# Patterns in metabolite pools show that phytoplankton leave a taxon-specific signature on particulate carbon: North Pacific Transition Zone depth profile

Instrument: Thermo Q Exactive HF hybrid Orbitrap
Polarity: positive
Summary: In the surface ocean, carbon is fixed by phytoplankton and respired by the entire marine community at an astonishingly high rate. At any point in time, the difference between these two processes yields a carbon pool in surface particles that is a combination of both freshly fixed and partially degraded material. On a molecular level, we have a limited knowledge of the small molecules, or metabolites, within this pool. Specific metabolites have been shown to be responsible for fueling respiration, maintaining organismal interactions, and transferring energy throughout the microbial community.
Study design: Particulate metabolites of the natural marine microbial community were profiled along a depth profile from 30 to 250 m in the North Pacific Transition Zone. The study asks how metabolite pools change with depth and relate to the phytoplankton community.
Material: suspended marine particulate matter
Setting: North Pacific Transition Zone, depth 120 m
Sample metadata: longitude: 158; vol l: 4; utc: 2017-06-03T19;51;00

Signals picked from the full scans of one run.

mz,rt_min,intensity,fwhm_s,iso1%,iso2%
284.197,7.06,3.5e4,5,-,-
93.045,7.06,3.5e4,14,-,-
156.113,7.07,4.8e4,23,-,-
176.093,7.07,4.5e4,22,-,-
108.056,7.07,4.4e4,28,-,-
187.097,7.07,3.3e4,6,-,-
126.086,7.09,4.4e4,20,-,-
163.075,7.10,5.0e4,220,-,-
356.938,7.10,4.1e4,12,-,-
122.097,7.10,4.1e4,21,-,-
138.091,7.10,3.5e4,14,-,-
103.051,7.12,3.2e4,5,-,-
155.118,7.12,3.2e4,13,-,-
132.138,7.13,3.9e4,25,-,-
274.274,7.13,3.6e4,10,-,-
183.073,7.15,4.3e4,21,-,-
467.134,7.16,5.2e4,80,-,-
339.608,7.16,5.1e4,17,-,-
148.039,7.16,4.4e4,12,-,-
128.107,7.16,3.8e4,29,-,-
111.075,7.16,3.7e4,16,-,-
64.065,7.16,3.1e4,15,-,-
174.113,7.18,1.1e5,22,-,-
396.168,7.18,4.1e4,5,-,-
184.133,7.19,3.9e4,15,-,-
211.144,7.19,3.6e4,13,-,-
131.162,7.21,5.3e4,80,-,-
192.062,7.22,7.7e4,30,-,-
130.050,7.22,6.3e4,16,-,-
156.077,7.24,1.9e5,115,-,-
151.035,7.24,1.9e5,32,-,-
122.547,7.24,5.4e4,39,-,-
243.593,7.24,5.0e4,76,-,-
199.181,7.24,4.2e4,9,-,-
87.092,7.25,2.0e5,4,-,-
75.056,7.25,1.4e5,175,-,-
87.056,7.25,1.2e5,555,-,-
73.077,7.25,1.1e5,7,-,-
198.124,7.25,9.2e4,124,-,-
156.991,7.25,9.0e4,5,-,-
145.097,7.25,6.8e4,22,-,-
100.051,7.25,6.6e4,4,-,-
131.082,7.25,6.4e4,142,-,-
89.035,7.25,5.8e4,14,-,-
132.077,7.25,5.2e4,4,-,-
249.123,7.25,5.2e4,49,-,-
336.326,7.25,5.1e4,6,-,-
110.080,7.25,5.1e4,92,-,-
130.061,7.25,5.0e4,12,-,-
153.139,7.25,4.7e4,14,-,-
165.077,7.25,4.6e4,16,-,-
212.895,7.25,4.6e4,33,-,-
149.060,7.25,4.0e4,42,-,-
168.088,7.25,4.0e4,20,-,-
331.202,7.25,3.8e4,7,-,-
132.066,7.25,3.4e4,7,-,-
328.842,7.25,3.3e4,8,-,-
90.055,7.25,3.2e4,4,-,-
400.973,7.25,3.2e4,7,-,-
138.066,7.27,1.3e5,131,-,-
126.078,7.27,1.2e5,282,-,-
210.113,7.27,5.1e4,108,-,-
177.077,7.27,4.8e4,69,-,-
169.108,7.27,4.7e4,49,-,-
164.093,7.27,4.6e4,24,-,-
144.077,7.27,4.6e4,12,-,-
215.103,7.27,4.4e4,24,-,-
139.988,7.27,4.1e4,7,-,-
196.144,7.27,3.7e4,12,-,-
173.092,7.27,3.6e4,16,-,-
367.952,7.27,3.5e4,13,-,-
330.264,7.27,3.3e4,12,-,-
115.050,7.28,6.2e4,57,-,-
109.102,7.28,4.6e4,23,-,-
189.123,7.30,1.9e5,19,-,-
242.223,7.30,9.1e4,52,-,-
485.132,7.30,5.6e4,11,-,-
279.159,7.30,5.1e4,108,-,-
210.076,7.30,4.5e4,32,-,-
226.108,7.30,4.1e4,22,-,-
244.133,7.30,3.3e4,12,-,-
326.844,7.31,1.9e5,74,-,-
295.117,7.31,1.2e5,78,-,-
118.418,7.31,1.2e5,4,-,-
192.123,7.31,7.5e4,20,-,-
139.098,7.31,6.3e4,90,-,-
439.211,7.31,4.2e4,6,-,-
147.977,7.31,4.2e4,11,-,-
421.200,7.33,7.1e4,32,-,-
156.102,7.33,5.2e4,69,-,-
173.129,7.33,4.2e4,12,-,-
398.994,7.33,3.6e4,14,-,-
60.082,7.34,5.3e4,180,-,-
100.059,7.34,4.8e4,168,-,-
105.045,7.34,4.3e4,26,-,-
97.065,7.34,4.0e4,17,-,-
353.353,7.34,3.5e4,8,-,-
134.118,7.36,7.5e4,43,-,-
461.138,7.36,5.9e4,18,-,-
182.129,7.36,5.5e4,150,-,-
356.279,7.36,4.8e4,109,-,-
245.150,7.36,4.4e4,52,-,-
299.160,7.36,4.3e4,91,-,-
152.118,7.36,4.0e4,7,-,-
242.158,7.36,3.9e4,6,-,-
86.097,7.37,1.9e5,20,-,-
250.051,7.37,1.5e5,152,-,-
425.178,7.37,1.1e5,12,-,-
113.084,7.37,7.8e4,23,-,-
102.034,7.37,6.5e4,17,-,-
261.160,7.37,6.1e4,94,-,-
394.189,7.37,5.5e4,8,-,-
411.989,7.37,5.4e4,11,-,-
446.153,7.37,5.1e4,46,-,-
294.097,7.37,4.5e4,42,-,-
95.086,7.37,4.3e4,34,-,-
118.154,7.39,2.0e5,6,-,-
118.020,7.39,1.1e5,7,-,-
129.077,7.39,9.0e4,162,-,-
108.081,7.39,6.5e4,4,-,-
120.066,7.39,5.9e4,8,-,-
166.050,7.39,5.7e4,19,-,-
114.055,7.39,4.9e4,111,-,-
113.035,7.39,4.7e4,5,-,-
225.021,7.39,4.0e4,8,-,-
154.080,7.40,1.4e5,22,-,-
118.018,7.40,1.3e5,11,-,-
435.166,7.40,5.4e4,6,-,-
145.076,7.40,4.5e4,7,-,-
150.058,7.42,1.3e5,20,-,-
187.108,7.42,1.2e5,27,-,-
235.165,7.42,1.1e5,14,-,-
107.072,7.42,1.1e5,21,-,-
117.967,7.42,8.3e4,10,-,-
118.205,7.42,8.0e4,15,-,-
91.030,7.43,5.7e4,16,-,-
164.118,7.43,5.6e4,207,-,-
127.062,7.45,1.4e5,108,-,-
150.103,7.45,1.2e5,354,-,-
142.069,7.45,9.8e4,17,-,-
329.125,7.45,9.5e4,31,-,-
127.070,7.45,9.5e4,95,-,-
456.884,7.45,9.1e4,22,-,-
234.912,7.45,5.7e4,79,-,-
446.865,7.45,5.5e4,30,-,-
195.113,7.45,5.4e4,89,-,-
187.127,7.46,1.6e5,89,-,-
199.093,7.46,1.2e5,14,-,-
458.882,7.46,8.0e4,28,-,-
140.068,7.46,6.9e4,8,-,-
354.051,7.46,6.1e4,89,-,-
313.143,7.46,5.8e4,166,-,-
281.888,7.46,4.9e4,28,-,-
176.139,7.48,1.2e5,15,-,-
155.073,7.48,1.0e5,15,-,-
170.129,7.48,5.7e4,9,-,-
236.910,7.48,5.7e4,75,-,-
94.546,7.49,1.7e5,22,-,-
117.991,7.49,1.6e5,15,-,-
172.097,7.51,1.5e5,16,-,-
323.175,7.51,9.4e4,13,-,-
422.184,7.51,9.1e4,17,-,-
102.055,7.51,8.4e4,18,-,-
336.180,7.51,8.0e4,25,-,-
113.084,7.51,7.2e4,20,-,-
120.087,7.51,6.6e4,18,-,-
281.150,7.51,5.6e4,32,-,-
385.197,7.51,5.2e4,78,-,-
118.134,7.51,4.7e4,11,-,-
218.129,7.51,4.0e4,5,-,-
227.521,7.52,9.6e4,18,-,-
205.127,7.52,6.9e4,16,-,-
229.118,7.52,6.8e4,142,-,-
124.112,7.52,4.9e4,11,-,-
112.062,7.52,4.3e4,18,-,-
219.124,7.52,3.8e4,20,-,-
166.050,7.54,4.9e4,17,-,-
244.118,7.54,4.9e4,165,-,-
164.093,7.54,3.6e4,18,-,-
446.153,7.55,6.4e4,46,-,-
114.055,7.55,4.9e4,57,-,-
140.068,7.55,4.7e4,4,-,-
139.143,7.57,2.1e5,18,-,-
434.168,7.57,1.2e5,29,-,-
183.076,7.57,1.1e5,19,-,-
160.108,7.57,7.5e4,12,-,-
243.207,7.57,6.7e4,8,-,-
421.061,7.57,5.2e4,16,-,-
380.173,7.57,4.3e4,22,-,-
340.164,7.57,4.2e4,7,-,-
200.103,7.57,3.7e4,10,-,-
315.158,7.58,1.0e5,71,-,-
152.047,7.58,8.2e4,68,-,-
153.102,7.58,7.2e4,23,-,-
123.055,7.58,5.2e4,103,-,-
261.160,7.58,3.8e4,13,-,-
178.986,7.58,3.2e4,5,-,-
242.150,7.60,2.1e5,18,-,-
158.154,7.60,8.1e4,39,-,-
163.133,7.60,5.7e4,201,-,-
